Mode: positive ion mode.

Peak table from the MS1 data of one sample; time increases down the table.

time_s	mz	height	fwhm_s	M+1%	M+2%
6	145.930	2.1e1	6	-	-
9	158.962	7.1e1	33	-	-
10	143.962	2.3e1	10	-	-
11	145.936	2.5e1	6	-	-
19	145.934	2.3e1	4	-	-
26	128.953	4.2e1	11	-	-
26	186.958	2.0e1	11	-	-
30	143.961	2.0e1	9	-	-
36	128.955	2.9e1	5	-	-
38	113.963	3.8e1	9	-	-
39	130.968	3.2e1	8	-	-
40	146.163	3.0e1	2	-	-
42	105.005	2.8e1	5	-	-
42	496.911	6.1e1	4	-	-
42	450.904	5.9e1	3	-	-
42	557.859	5.5e1	3	-	-
42	869.830	5.4e1	3	-	-
42	704.793	4.2e1	4	-	-
42	327.900	4.1e1	4	-	-
42	758.822	3.8e1	3	-	-
42	451.902	3.7e1	3	-	-
42	446.826	3.7e1	2	-	-
42	728.856	2.9e1	4	-	-
42	152.038	2.8e1	4	-	-
42	130.020	2.6e1	4	-	-
42	302.898	2.3e1	4	-	-
42	354.938	2.2e1	3	-	-
42	873.800	2.0e1	4	-	-
42	228.970	1.9e1	3	-	-
43	269.951	8.5e1	3	-	-
43	613.872	8.4e1	3	-	-
43	644.858	8.4e1	3	-	-
43	555.855	7.6e1	3	-	-
43	610.889	7.4e1	4	-	-
43	525.905	7.3e1	4	-	-
43	215.915	7.2e1	4	-	-
43	674.828	6.9e1	3	-	-
43	481.860	6.0e1	4	-	-
43	100.026	5.5e1	5	-	-
43	442.879	5.0e1	4	-	-
43	582.893	4.7e1	3	-	-
43	483.859	4.6e1	4	-	-
43	584.890	4.6e1	4	-	-
43	123.042	4.4e1	5	-	-
43	115.991	3.9e1	4	-	-
43	330.857	3.7e1	3	-	-
43	297.943	3.2e1	4	-	-
43	568.845	3.2e1	4	-	-
43	559.846	2.7e1	3	-	-
43	714.782	2.6e1	3	-	-
43	156.016	2.5e1	4	-	-
43	153.034	2.1e1	3	-	-
43	685.823	2.1e1	3	-	-
43	929.780	2.0e1	2	-	-
43	502.873	2.0e1	4	-	-
43	145.941	2.0e1	4	-	-
43	441.875	8.2e1	3	-	-
43	527.887	8.0e1	3	-	-
43	452.897	6.5e1	4	-	-
43	611.887	6.1e1	4	-	-
43	757.829	5.0e1	3	-	-
43	529.865	4.9e1	4	-	-
43	498.909	4.7e1	2	-	-
43	443.872	4.5e1	3	-	-
43	753.854	4.1e1	3	-	-
43	583.887	3.8e1	3	-	-
43	475.785	3.6e1	4	-	-
43	116.988	3.6e1	4	-	-
43	482.854	3.6e1	3	-	-
43	898.795	2.6e1	4	-	-
43	841.839	2.4e1	3	-	-
43	752.876	2.2e1	3	-	-
43	328.901	2.2e1	3	-	-
43	600.792	1.9e1	4	-	-
44	296.943	7.2e1	4	-	-
44	300.902	5.8e1	4	-	-
44	301.899	5.4e1	4	-	-
44	141.963	5.2e1	4	-	-
44	616.848	2.3e1	4	-	-
44	702.791	7.8e1	4	-	-
44	132.999	3.3e1	5	-	-
44	203.971	2.6e1	3	-	-
44	113.014	2.1e1	4	-	-
47	543.742	5.5e1	4	-	-
47	636.649	7.0e1	3	-	-
48	462.764	6.3e1	4	-	-
48	740.612	7.3e1	4	-	-
50	484.711	8.4e1	3	-	-
50	304.152	3.0e1	4	-	-
51	310.826	8.5e1	5	-	-
51	348.776	8.1e1	4	-	-
51	305.136	7.0e1	4	-	-
51	133.062	5.3e1	3	-	-
51	397.860	3.5e1	3	-	-
51	134.049	6.0e1	9	-	-
51	131.054	4.9e1	4	-	-
51	120.067	4.9e1	7	-	-
51	176.894	2.8e1	4	-	-
52	177.061	3.9e1	5	-	-
52	223.980	3.8e1	4	-	-
52	298.995	3.7e1	3	-	-
52	388.903	3.5e1	3	-	-
52	252.975	8.2e1	4	-	-
53	203.056	5.8e1	4	-	-
54	249.037	6.6e1	3	-	-
55	264.021	7.2e1	5	-	-
55	351.071	3.6e1	4	-	-
56	1032.310	8.5e1	3	-	-
56	279.046	8.5e1	4	-	-
56	514.125	8.3e1	3	-	-
56	163.062	8.0e1	4	-	-
56	219.098	6.9e1	2	-	-
56	133.060	6.3e1	5	-	-
56	1578.983	6.1e1	2	-	-
56	134.046	5.6e1	4	-	-
56	381.548	5.4e1	3	-	-
56	115.039	3.5e1	3	-	-
56	332.136	8.7e1	3	-	-
56	381.649	8.4e1	2	-	-
56	136.063	8.0e1	2	-	-
56	322.085	5.8e1	2	-	-
56	152.059	5.7e1	3	-	-
56	576.097	4.3e1	3	-	-
56	396.037	3.5e1	6	-	-
56	451.055	2.5e1	5	-	-
57	265.016	7.4e1	9	-	-
57	1543.359	7.0e1	3	-	-
57	1139.251	5.8e1	4	-	-
57	805.189	5.0e1	4	-	-
57	455.012	4.3e1	6	-	-
57	553.060	3.9e1	3	-	-
57	189.038	1.9e1	4	-	-
58	185.009	4.2e1	2	-	-
58	356.160	2.4e1	3	-	-
58	1033.005	1.9e1	5	-	-
58	585.099	6.7e1	3	-	-
58	210.942	3.2e1	5	-	-
59	244.992	8.6e1	3	-	-
59	169.015	6.7e1	3	-	-
59	175.117	3.7e1	3	-	-
59	241.157	3.0e1	3	-	-
59	519.003	3.0e1	8	-	-
59	416.869	4.1e1	3	-	-
59	518.011	3.0e1	6	-	-
59	212.847	2.7e1	6	-	-
60	222.944	3.3e1	3	-	-
61	174.891	4.7e1	7	-	-
61	859.125	5.3e1	4	31	-
61	554.961	3.0e1	6	-	-
61	175.122	2.0e1	3	-	-
62	591.018	2.3e1	5	-	-
62	860.109	2.0e1	5	-	-
62	501.038	3.6e1	7	-	-
63	738.144	2.0e1	4	-	-
64	210.941	1.9e1	3	-	-
65	261.051	3.1e1	10	-	-
66	133.059	2.1e1	7	-	-
67	499.116	2.0e1	4	-	-
70	277.971	5.5e1	3	-	-
70	322.973	2.6e1	4	-	-
70	265.018	2.9e1	3	-	-
70	268.944	2.4e1	3	-	-
71	230.988	3.9e1	6	-	-
72	157.016	3.2e1	8	-	-
72	230.994	4.2e1	6	-	-
72	495.018	2.0e1	7	-	-
73	215.019	2.9e1	3	-	-
73	247.047	5.6e1	4	-	-
74	325.045	4.5e1	3	-	-
74	362.998	5.7e1	6	-	-
74	543.128	4.6e1	2	-	-
75	276.121	7.7e1	5	-	-
75	139.002	3.4e1	6	-	-
76	275.995	2.4e1	6	-	-
77	588.065	1.9e1	6	-	-
78	247.044	5.5e1	6	-	-
78	277.102	4.8e1	3	-	-
78	115.038	1.9e1	6	-	-
79	514.121	3.6e1	2	-	-
79	460.204	5.0e1	5	-	-
80	152.058	6.0e1	5	-	-
80	485.121	4.2e1	2	-	-
80	383.077	3.2e1	5	-	-
80	189.042	1.9e1	5	-	-
80	217.129	8.0e1	2	-	-
80	130.086	6.0e1	2	-	-
80	136.061	5.9e1	3	-	-
80	386.028	4.1e1	3	-	-
80	219.097	2.0e1	2	-	-
81	185.009	8.0e1	7	-	-
83	277.031	5.7e1	11	-	-
83	123.045	4.5e1	6	-	-
83	141.960	2.5e1	14	-	-
85	104.054	4.7e1	7	-	-
85	261.058	3.7e1	4	-	-
85	158.963	2.2e1	5	-	-
85	102.053	1.9e1	3	-	-
87	175.031	2.1e1	5	-	-
89	431.041	1.9e1	4	-	-
90	143.035	7.3e1	5	-	-
